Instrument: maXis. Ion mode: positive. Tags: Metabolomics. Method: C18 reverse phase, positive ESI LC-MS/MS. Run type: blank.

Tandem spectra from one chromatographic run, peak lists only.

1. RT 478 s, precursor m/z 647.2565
**Abundant (> 33 %)** 299.2593, 330.9947, 349.0099
**Less abundant (8–33 %)** 95.0803, 123.1190, 132.9886, 176.9950, 195.0053, 269.0394, 274.9789, 300.2569, 301.1477, 305.2618, 327.2261, 350.0046, 351.2548, 359.6789, 475.2504, 488.1035, 535.6724, 629.2402, 647.2531

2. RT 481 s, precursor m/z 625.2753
**Abundant (> 33 %)** 299.2581, 622.0295, 623.0284
**Less abundant (8–33 %)** 155.0116, 300.2614, 477.9897
**Low abundance (≤ 8 %)** 98.9819, 229.0505, 247.9364, 291.9383, 301.1436, 331.9526, 353.2712, 393.9668, 415.9750, 455.9888, 475.9933, 476.9951, 540.0054, 541.0130, 558.0123, 623.3785

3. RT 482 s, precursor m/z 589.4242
**Abundant (> 33 %)** 589.4269
**Less abundant (8–33 %)** 166.0820, 211.1366, 233.1112, 261.1064, 263.0245, 267.1188, 270.1065, 292.1854, 298.9868, 301.1419, 319.2208, 323.2041, 325.2122, 333.2813, 335.2840, 352.2674, 391.2943, 420.2584, 523.2986, 529.3096, 581.3041

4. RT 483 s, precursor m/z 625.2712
**Abundant (> 33 %)** 299.2572, 622.0284
**Less abundant (8–33 %)** 300.2617, 540.0045, 623.0319
**Low abundance (≤ 8 %)** 95.0836, 98.9840, 155.0101, 211.0345, 229.0479, 269.9394, 287.9484, 319.2607, 393.9684, 413.9828, 415.9770, 457.9835, 475.9942, 477.9887, 541.0082, 558.0148, 623.3716

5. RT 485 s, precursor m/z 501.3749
**Abundant (> 33 %)** 501.3757
**Less abundant (8–33 %)** 191.0896, 253.1848
**Low abundance (≤ 8 %)** 109.0695, 158.9758, 170.9671, 199.1085, 200.1069, 216.0495, 235.1675, 247.1604, 257.1128, 297.1676, 300.8884, 319.3024, 325.8756, 327.2342, 331.1687, 351.3501, 357.2510, 414.7341, 450.4548

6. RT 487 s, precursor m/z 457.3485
**Abundant (> 33 %)** 457.3496
**Less abundant (8–33 %)** 158.9706, 204.0645, 223.7639
**Low abundance (≤ 8 %)** 102.0863, 124.8987, 133.1053, 166.0868, 200.2023, 202.0787, 216.1223, 221.1517, 232.0740, 240.9243, 246.8664, 247.0569, 339.2227, 344.9290, 400.2195, 421.1997, 440.3183, 455.8159

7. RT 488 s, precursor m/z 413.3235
**Abundant (> 33 %)** 413.3217
**Less abundant (8–33 %)** 197.0937, 213.0878, 411.3116
**Low abundance (≤ 8 %)** 119.0848, 149.1245, 171.9953, 175.8940, 199.2233, 217.1201, 218.9342, 222.1492, 235.0664, 257.1795, 272.8905, 315.1982, 317.1991, 327.2369, 333.0922, 360.8632, 373.2140, 375.2869

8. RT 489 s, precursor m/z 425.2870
**Abundant (> 33 %)** 425.2884
**Less abundant (8–33 %)** 109.0986, 122.0976, 231.2090, 240.9194, 423.2326
**Low abundance (≤ 8 %)** 115.0584, 147.0047, 164.0744, 171.0036, 199.0020, 222.9205, 289.2162, 292.2228, 309.9933, 322.2541, 324.3321, 324.3846, 325.1297, 331.1915, 332.8858, 385.2540

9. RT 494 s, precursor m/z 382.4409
**Abundant (> 33 %)** 382.4426
**Less abundant (8–33 %)** 214.2532
**Low abundance (≤ 8 %)** 109.0986, 113.0140, 123.1190, 166.0845, 181.0222, 186.2228, 191.1748, 203.0692, 215.2624, 243.1358, 257.2977, 286.6861, 290.0112, 315.1773, 319.0360, 336.9349, 345.9418, 363.3132, 364.3158, 377.7521

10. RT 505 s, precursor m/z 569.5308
**Abundant (> 33 %)** 569.5303
**Less abundant (8–33 %)** 117.0721, 301.1396, 315.1885, 317.2485, 331.3037, 551.5169, 552.5291
**Low abundance (≤ 8 %)** 99.0607, 100.0698, 103.0631, 111.1116, 131.0891, 137.0773, 167.1108, 233.0717, 249.2274, 253.9413, 301.2083, 302.8905, 494.3951, 548.9398

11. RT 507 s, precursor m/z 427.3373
**Abundant (> 33 %)** 427.3387
**Less abundant (8–33 %)** 167.0595, 243.1296, 383.2120, 425.1712
**Low abundance (≤ 8 %)** 111.1366, 120.9908, 136.0609, 147.0828, 175.1172, 185.0944, 200.1618, 219.7617, 256.8834, 270.9337, 271.1628, 279.7010, 313.2704, 325.3281, 341.0637, 377.2617, 385.1563

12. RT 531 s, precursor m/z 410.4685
**Abundant (> 33 %)** 410.4713
**Less abundant (8–33 %)** 80.9486, 115.0583, 164.9233, 166.0767, 173.8121, 214.2473, 247.1133, 301.1353, 302.1539, 308.1372, 343.2216, 345.2394, 353.1792, 377.3000, 393.3060, 408.4262
**Low abundance (≤ 8 %)** 138.9871, 169.0903, 257.2242, 326.2093, 356.8602

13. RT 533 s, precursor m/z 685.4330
**Abundant (> 33 %)** 685.4338
**Less abundant (8–33 %)** 89.0578, 102.0744, 117.0889, 124.0804, 158.9614, 173.0948, 210.1210, 219.9386, 249.0329, 261.1385, 286.1848, 299.1655, 302.8837, 322.1970, 373.2326, 380.2446, 385.2266, 473.9768, 488.2219, 506.8225, 554.4030

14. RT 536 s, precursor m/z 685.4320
**Abundant (> 33 %)** 685.4335
**Less abundant (8–33 %)** 102.0654, 117.0904, 133.0825, 146.0912, 147.0923, 166.1254, 168.1082, 200.8626, 245.1111, 267.1738, 273.1730, 304.3244, 367.8987, 373.2410, 439.2679, 474.3185, 505.3284, 525.3512, 596.7278, 641.4353, 683.4320

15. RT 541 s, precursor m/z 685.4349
**Abundant (> 33 %)** 685.4346
**Less abundant (8–33 %)** 102.0685, 108.0857, 149.0836, 183.1132, 221.1346, 355.2554, 380.2475, 439.2605, 554.8744, 683.4507, 683.8441
**Low abundance (≤ 8 %)** 80.0534, 115.0756, 174.1271, 175.1306, 259.1509, 273.6996, 337.8665, 397.2988, 447.2882, 609.4024

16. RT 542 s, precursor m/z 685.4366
**Abundant (> 33 %)** 685.4348
**Less abundant (8–33 %)** 124.0806, 330.2365, 683.4236
**Low abundance (≤ 8 %)** 75.9435, 80.0549, 102.0685, 131.0836, 165.0871, 168.1076, 258.1598, 267.1939, 273.1933, 311.1357, 313.2362, 362.8153, 380.2567, 389.2586, 447.2896, 532.0947, 576.3832, 584.3881

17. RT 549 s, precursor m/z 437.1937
**Abundant (> 33 %)** 437.1886
**Less abundant (8–33 %)** 96.9250, 109.0634, 120.0830, 123.0838, 158.9635, 165.1177, 171.1494, 182.8969, 215.2587, 221.1256, 223.0870, 249.0175, 255.0612, 270.3179, 302.7871, 311.2268, 327.1873, 331.3320, 397.3067, 435.2392, 435.3298

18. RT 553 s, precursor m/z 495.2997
**Abundant (> 33 %)** 495.2989
**Less abundant (8–33 %)** 90.9715, 95.0881, 127.1104, 149.0252, 153.0810, 157.0517, 164.9337, 185.1702, 185.8912, 189.0123, 236.9973, 242.8446, 245.1519, 301.1426, 303.2714, 323.1935, 325.2051, 351.2758, 450.3496, 492.1305, 492.2923

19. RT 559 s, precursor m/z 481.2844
**Abundant (> 33 %)** 481.2837
**Less abundant (8–33 %)** 105.0689, 129.0387, 139.0585, 174.0354, 256.1166, 299.2108, 316.2023, 322.8509, 326.8136, 346.1755, 346.2384, 399.1715, 399.2907, 399.9504, 413.2666
**Low abundance (≤ 8 %)** 98.0892, 149.1322, 233.1966, 417.2122, 458.1036, 478.2896

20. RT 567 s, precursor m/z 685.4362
**Abundant (> 33 %)** 685.4362
**Less abundant (8–33 %)** 80.0526, 133.0842, 146.0942, 168.1066, 175.1323, 182.0217, 190.1175, 327.2324, 371.2385, 380.2393, 389.2505, 438.2885, 447.2939, 540.5249, 554.8796, 563.3683, 621.4178, 670.4628, 673.7660, 680.4650, 683.4328

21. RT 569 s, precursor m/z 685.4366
**Abundant (> 33 %)** 685.4377
**Less abundant (8–33 %)** 80.0553, 117.0910, 124.0811, 133.0855, 146.0909, 157.1021, 168.1113, 177.1094, 215.1208, 239.8128, 296.1895, 409.7669, 435.2810, 438.2773, 447.2997, 468.6529, 487.3356, 525.8481, 583.3874, 670.4504, 683.4271

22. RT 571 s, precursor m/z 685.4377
**Abundant (> 33 %)** 685.4348
**Less abundant (8–33 %)** 80.0605, 146.0944, 168.1085, 177.1071, 183.1098, 215.1540, 380.2433, 435.2856, 437.2763, 438.2926, 467.3118, 487.3244, 496.3319, 505.3366, 554.3680, 554.8723, 582.3754, 583.4007, 612.8979, 670.4434, 683.4438

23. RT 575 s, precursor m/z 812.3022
**Abundant (> 33 %)** 173.1043, 380.2519, 409.2607, 583.3864, 612.4116, 808.7863, 812.2971
**Less abundant (8–33 %)** 117.0898, 124.0799, 146.0931, 157.1030, 168.1091, 186.1198, 197.1270, 233.1711, 313.2019, 430.2871, 467.3101, 543.6915, 668.7707, 699.4816, 809.2856

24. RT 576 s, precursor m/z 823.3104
**Abundant (> 33 %)** 823.3081
**Less abundant (8–33 %)** 87.0631, 133.0863, 146.0927, 177.1116, 210.1153, 377.2457, 380.2463, 493.6698, 504.3251, 512.6956, 523.0085, 525.3605, 554.8627, 621.4276, 670.4546, 671.9589, 757.5193, 774.8737, 819.5424, 819.8113, 820.5551

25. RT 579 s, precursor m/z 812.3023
**Abundant (> 33 %)** 117.0931, 124.0800, 133.0863, 146.0928, 168.1086, 173.1047, 175.1355, 239.1392, 380.2429, 409.2707, 435.2816, 437.2809, 438.2975, 583.3906, 612.9129, 670.4669, 809.0444, 812.3069
**Less abundant (8–33 %)** 209.1306, 396.9279, 467.8100, 757.5388

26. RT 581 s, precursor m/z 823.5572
**Abundant (> 33 %)** 168.1068, 612.9277, 699.4758, 820.2975, 823.5581
**Less abundant (8–33 %)** 124.0817, 175.1369, 199.0897, 206.1412, 244.1738, 325.2227, 438.2828, 438.7855, 473.9881, 493.3265, 496.8477, 508.0069, 525.8551, 554.3760, 641.9310, 670.9653, 671.4650

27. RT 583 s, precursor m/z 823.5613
**Abundant (> 33 %)** 525.3489, 583.9001, 823.5609
**Less abundant (8–33 %)** 175.1338, 233.1790, 377.2464, 409.2708, 442.2710, 447.2951, 467.7993, 487.3170, 496.8261, 514.8764, 554.3801, 554.8790, 563.3705, 612.4085, 670.9545, 679.4514, 699.4825, 820.0486, 820.3106

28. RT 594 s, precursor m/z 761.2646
**Abundant (> 33 %)** 109.0738, 131.0882, 182.1257, 186.1225, 351.2165, 496.8360, 541.8422, 554.3771, 761.2751
**Less abundant (8–33 %)** 108.0873, 197.1161, 371.2480, 416.2755, 447.2891, 467.8114, 525.3475, 543.0430, 567.0383, 605.4062, 612.4124, 670.9570, 721.4981

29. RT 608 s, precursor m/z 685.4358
**Abundant (> 33 %)** 409.2630, 583.3977, 683.4516, 685.4354
**Less abundant (8–33 %)** 157.1217, 168.1078, 175.1304, 190.1223, 233.1710, 313.2003, 435.2842, 438.2847, 447.2921, 449.9713, 496.3344, 497.3333, 545.3691, 554.3657, 554.8732, 641.4296, 679.4628, 683.8582

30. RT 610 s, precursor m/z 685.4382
**Abundant (> 33 %)** 685.4359
**Less abundant (8–33 %)** 87.0630, 124.0846, 146.0908, 149.0861, 157.1012, 168.1060, 183.1016, 186.1253, 396.9271, 435.2798, 438.2968, 447.2875, 496.3318, 525.3533, 583.3985, 602.0742, 640.4367, 670.9520, 683.4428, 683.6582, 683.8547

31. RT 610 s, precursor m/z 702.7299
**Abundant (> 33 %)** 702.7359
**Less abundant (8–33 %)** 115.0756, 168.1098, 211.8774, 293.6981, 321.2050, 389.2439, 395.2497, 438.2894, 467.3065, 467.8070, 468.6569, 493.6745, 496.3225, 524.8521, 555.8708, 583.3973, 612.4066, 641.9426, 670.4488, 689.8473, 700.9751

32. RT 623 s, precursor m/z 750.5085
**Abundant (> 33 %)** 117.0932, 146.0935, 175.1330, 177.1120, 230.1339, 343.2296, 351.2213, 352.8047, 353.8849, 371.2371, 380.2330, 432.2758, 459.2907, 525.3528, 576.8932, 605.6434, 642.4432, 670.4436, 702.4650, 702.7338, 747.1929, 750.4994

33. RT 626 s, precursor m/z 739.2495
**Abundant (> 33 %)** 409.2636, 739.2545
**Less abundant (8–33 %)** 117.0902, 157.0916, 175.1342, 244.1661, 247.8266, 272.1754, 344.8669, 351.2208, 351.7192, 371.2382, 467.3055, 467.8297, 487.9761, 489.9895, 496.3312, 525.3609, 663.8011, 686.1641, 699.9542, 703.4772

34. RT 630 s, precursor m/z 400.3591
**Abundant (> 33 %)** 400.3566
**Less abundant (8–33 %)** 146.0960, 380.3120
**Low abundance (≤ 8 %)** 150.1096, 153.0097, 157.0991, 158.1249, 174.1191, 191.8986, 205.0231, 217.1088, 218.1616, 231.1215, 233.0719, 284.2540, 288.2334, 300.2395, 329.1980, 371.3160, 380.3495, 385.3338, 398.1549

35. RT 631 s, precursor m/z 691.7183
**Abundant (> 33 %)** 99.0780, 117.0954, 190.9023, 215.1436, 373.2268, 377.2398, 379.2323, 380.2440, 389.2508, 390.9406, 409.7657, 433.2762, 438.2867, 496.3343, 555.3793, 605.8982, 610.0745, 635.4137, 671.4318, 683.8385
**Less abundant (8–33 %)** 450.2937, 642.4211

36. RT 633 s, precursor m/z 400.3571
**Abundant (> 33 %)** 400.3570
**Less abundant (8–33 %)** 343.2115
**Low abundance (≤ 8 %)** 134.0661, 154.8473, 155.0106, 165.1688, 170.0665, 186.9002, 195.0981, 196.9741, 209.1168, 211.1137, 227.0266, 229.2305, 273.1472, 284.2513, 293.2094, 298.1798, 309.1890, 335.2952, 341.9788, 380.3235

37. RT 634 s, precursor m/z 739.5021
**Abundant (> 33 %)** 158.9619, 496.3320, 590.3988, 739.5041
**Less abundant (8–33 %)** 321.1989, 322.2223, 344.2103, 402.2673, 409.2684, 417.7928, 425.9345, 435.9543, 438.7920, 473.9947, 493.6667, 493.9980, 509.6600, 512.6984, 525.3633, 533.3151, 562.8737, 713.7812

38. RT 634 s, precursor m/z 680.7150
**Abundant (> 33 %)** 101.0947, 117.0920, 124.0821, 154.0937, 380.2428, 409.2691, 438.2855, 438.7929, 447.2833, 467.3042, 487.3257, 504.3333, 526.3514, 554.3821, 583.8813, 584.3867, 621.4209, 641.4355, 641.9333, 642.4552, 670.4639, 680.7142

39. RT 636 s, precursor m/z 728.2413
**Abundant (> 33 %)** 728.2460
**Less abundant (8–33 %)** 117.0884, 175.1391, 273.1864, 306.2177, 380.2498, 392.9122, 400.7628, 426.2870, 439.6726, 448.9586, 456.0586, 457.7796, 467.8038, 496.3328, 525.5795, 591.8836, 612.4088, 679.4731, 685.4276, 717.2530, 725.2560

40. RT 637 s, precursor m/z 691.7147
**Abundant (> 33 %)** 101.0986, 163.0080, 190.8988, 247.8265, 351.2216, 358.2286, 416.2714, 419.2726, 435.1779, 438.2874, 447.2932, 460.3093, 496.3278, 518.3352, 525.3443, 525.8436, 526.3498, 583.3936, 611.4004, 663.9535, 689.4639, 691.7189

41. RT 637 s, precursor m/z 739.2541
**Abundant (> 33 %)** 117.0888, 158.9608, 212.1372, 319.1958, 389.2527, 391.2351, 396.2488, 409.2763, 410.2645, 416.1319, 438.7975, 473.9810, 487.3129, 496.3198, 524.3495, 692.2544, 699.0074, 699.4772, 710.9363, 721.8654, 736.5042, 736.8845

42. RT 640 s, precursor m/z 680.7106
**Abundant (> 33 %)** 124.0816, 409.7674, 438.7858, 487.3196, 553.3632, 670.9562, 680.7125
**Less abundant (8–33 %)** 102.0677, 157.1110, 313.1936, 389.2488, 409.2653, 438.2848, 525.3456, 525.8417, 554.3655, 560.6934, 568.3688, 607.3950, 612.4041, 671.4609, 671.9649

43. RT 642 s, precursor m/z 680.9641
**Abundant (> 33 %)** 496.3254, 525.3495, 583.3851, 583.8827, 670.9446, 680.9564
**Less abundant (8–33 %)** 87.0424, 140.0399, 175.1377, 186.1222, 273.1784, 380.2430, 396.9246, 409.7575, 435.9626, 438.2809, 505.3317, 507.3529, 525.8486, 670.4481, 671.4596, 679.4467

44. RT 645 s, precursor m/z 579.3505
**Abundant (> 33 %)** 579.3531
**Less abundant (8–33 %)** 90.9772, 107.9679, 211.0300, 223.1523, 226.9547, 253.0428, 262.8560, 278.1919, 314.1833, 315.0119, 327.2281, 329.7381, 341.0641, 343.2177, 372.1671, 373.2379, 487.1249, 487.3268, 541.4211, 565.0564, 577.3340

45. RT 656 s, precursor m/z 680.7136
**Abundant (> 33 %)** 680.7189
**Less abundant (8–33 %)** 267.1744, 371.2359, 377.2352, 409.2728, 409.7718, 438.2890, 466.3007, 496.3536, 545.3649, 554.3694, 576.0397, 584.3924, 612.9175, 613.4234, 641.9311, 677.0303, 677.9312
**Low abundance (≤ 8 %)** 146.0883, 438.7820, 473.3156, 484.3385

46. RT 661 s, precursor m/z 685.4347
**Abundant (> 33 %)** 685.4338
**Less abundant (8–33 %)** 97.0638, 117.0987, 144.0986, 193.1119, 233.7974, 342.7285, 351.2305, 381.2567, 389.2556, 391.7462, 402.2584, 447.3040, 486.0539, 496.8422, 505.3253, 554.3718, 603.3976, 621.4242, 679.4587, 683.4180, 683.8536

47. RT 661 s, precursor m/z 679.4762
**Abundant (> 33 %)** 380.7465, 409.2592, 427.1462, 438.2901, 448.6504, 467.3097, 467.7949, 473.9850, 496.3230, 525.3523, 532.0201, 554.8566, 554.8923, 583.3979, 612.4133, 641.9351, 670.4421, 677.4274
**Less abundant (8–33 %)** 157.0988, 409.7610, 581.3705, 589.7118

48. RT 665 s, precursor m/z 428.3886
**Abundant (> 33 %)** 428.3879
**Low abundance (≤ 8 %)** 115.1138, 158.9557, 162.9972, 190.9035, 207.0774, 210.1131, 212.1053, 213.1633, 216.0757, 217.0880, 226.9520, 231.1695, 260.1174, 279.1459, 290.1363, 301.1940, 301.9949, 315.1863, 341.2176, 371.1240, 373.2209

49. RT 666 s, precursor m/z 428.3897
**Abundant (> 33 %)** 428.3899
**Less abundant (8–33 %)** 90.9752, 119.0112, 327.2147
**Low abundance (≤ 8 %)** 133.1009, 178.8967, 184.8888, 225.0983, 226.9537, 230.1913, 244.1047, 281.1567, 291.1124, 293.2108, 311.2933, 329.1530, 371.2696, 373.1643, 412.3528, 413.3642, 425.3104, 426.2908

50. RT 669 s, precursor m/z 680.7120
**Abundant (> 33 %)** 680.7105
**Less abundant (8–33 %)** 117.0953, 377.2505, 380.7523, 396.9181, 410.7641, 416.2781, 435.2846, 454.9766, 467.2987, 467.9715, 470.7969, 497.8358, 506.3260, 525.3471, 532.1949, 554.3589, 612.9135, 640.7514, 642.4467, 661.4573, 666.2413

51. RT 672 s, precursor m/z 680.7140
**Abundant (> 33 %)** 612.9174, 680.7164
**Less abundant (8–33 %)** 116.0801, 147.0926, 209.1254, 339.8792, 351.7344, 400.2761, 409.7621, 416.9480, 438.2883, 467.2992, 475.3060, 525.3542, 525.8517, 554.8602, 565.2784, 583.8892, 612.4009, 641.4265, 670.9529, 671.4500

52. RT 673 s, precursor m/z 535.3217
**Abundant (> 33 %)** 535.3228
**Less abundant (8–33 %)** 124.0363, 140.0800, 158.9631, 162.9943, 176.9717, 212.0825, 215.0720, 227.0206, 233.0022, 234.0077, 235.0260, 261.1067, 265.1861, 291.0382, 339.1576, 344.2066, 391.2474, 495.2714, 532.3835, 533.3196, 533.3701

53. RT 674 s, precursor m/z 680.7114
**Abundant (> 33 %)** 409.2639, 680.7144
**Less abundant (8–33 %)** 168.1172, 273.1904, 358.2325, 379.2490, 380.7361, 390.4806, 407.2438, 415.9334, 473.9639, 493.3217, 500.8298, 525.8813, 548.1671, 554.3726, 554.8771, 579.0965, 601.0630, 612.4087, 641.9270, 678.9705

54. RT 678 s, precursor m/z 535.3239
**Abundant (> 33 %)** 535.3209
**Less abundant (8–33 %)** 90.9752, 144.0748, 162.9980, 170.0553, 171.0607, 192.9131, 221.0041, 226.0627, 230.0471, 264.9915, 277.1302, 283.2161, 295.1593, 297.1058, 299.0519, 299.1925, 331.2048, 354.9754, 401.2903, 402.2586, 449.2166

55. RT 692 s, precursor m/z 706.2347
**Abundant (> 33 %)** 706.2307
**Less abundant (8–33 %)** 203.0269, 244.1631, 264.1769, 396.9222, 409.8462, 415.9377, 454.9624, 507.6735, 550.8706, 554.3659, 583.3957, 605.3992, 609.7357, 641.4312, 688.0454, 697.3586, 699.9755, 703.8627, 704.0828, 704.2795, 704.4723

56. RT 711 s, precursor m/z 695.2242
**Abundant (> 33 %)** 695.2320
**Less abundant (8–33 %)** 117.0912, 236.1994, 247.8331, 306.9072, 369.1627, 409.2631, 410.2651, 429.7711, 493.3267, 494.2456, 496.8249, 525.8511, 553.3651, 571.0501, 583.3894, 592.7004, 603.9330, 628.7667, 651.3074, 670.4649, 692.6560

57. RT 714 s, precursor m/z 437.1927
**Abundant (> 33 %)** 437.1935
**Less abundant (8–33 %)** 90.9829, 135.0069, 158.9711, 161.1390, 162.9967, 169.0467, 174.9939, 184.1114, 202.0425, 233.0022, 256.1100, 301.0635, 303.1235, 306.8828, 323.6656, 325.2079, 327.2186, 347.1636, 347.2154, 357.0975, 435.3394

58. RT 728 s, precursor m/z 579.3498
**Abundant (> 33 %)** 579.3501
**Less abundant (8–33 %)** 90.9743, 245.0735, 325.2131, 354.9920
**Low abundance (≤ 8 %)** 107.9634, 163.0037, 202.8933, 288.0066, 317.2023, 319.0781, 319.2166, 327.2222, 328.2263, 369.2608, 373.2321, 399.0628, 440.1721, 445.2099, 492.7646, 508.3668, 550.4957

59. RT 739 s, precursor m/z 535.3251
**Abundant (> 33 %)** 535.3285
**Less abundant (8–33 %)** 100.0581, 135.0056, 159.0816, 163.0037, 184.8921, 200.8661, 226.9131, 231.0986, 233.0803, 272.9309, 278.1779, 279.1535, 289.1528, 291.0896, 301.2076, 328.2602, 353.2385, 357.0755, 469.1432, 495.0775, 526.4517

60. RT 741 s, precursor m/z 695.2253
**Abundant (> 33 %)** 612.4052, 695.2296
**Less abundant (8–33 %)** 204.1416, 241.1592, 273.1835, 312.2023, 328.1730, 357.8940, 408.7481, 409.2655, 415.9320, 429.2763, 438.2937, 458.3073, 474.3147, 516.8501, 525.8649, 563.3685, 632.9955, 641.9343, 648.1044, 679.4391

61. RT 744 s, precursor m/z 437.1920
**Abundant (> 33 %)** 437.1933
**Less abundant (8–33 %)** 121.1047, 133.9855, 158.9610, 159.0813, 171.1129, 181.1776, 184.9783, 227.0505, 232.0897, 245.1147, 246.9794, 299.0386, 301.1324, 301.1855, 324.2023, 325.2112, 327.2261, 347.2376, 367.2020, 377.2273, 435.3192

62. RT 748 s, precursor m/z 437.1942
**Abundant (> 33 %)** 437.1922
**Less abundant (8–33 %)** 116.8824, 132.9886, 147.1237, 159.0059, 167.0723, 184.8861, 185.0132, 192.0830, 193.0099, 203.0626, 223.0956, 234.1078, 267.0570, 269.9693, 298.9695, 299.1586, 309.0803, 325.2229, 343.9886, 346.1526, 373.2413

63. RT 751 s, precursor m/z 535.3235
**Abundant (> 33 %)** 535.3223
**Less abundant (8–33 %)** 53.0108, 155.0675, 158.9609, 163.0044, 184.0736, 189.0069, 202.0508, 212.0419, 233.1026, 255.0630, 260.8946, 299.1932, 301.2140, 315.1953, 341.9566, 359.2041, 363.1976, 391.0586, 400.1156, 469.2585, 475.1595
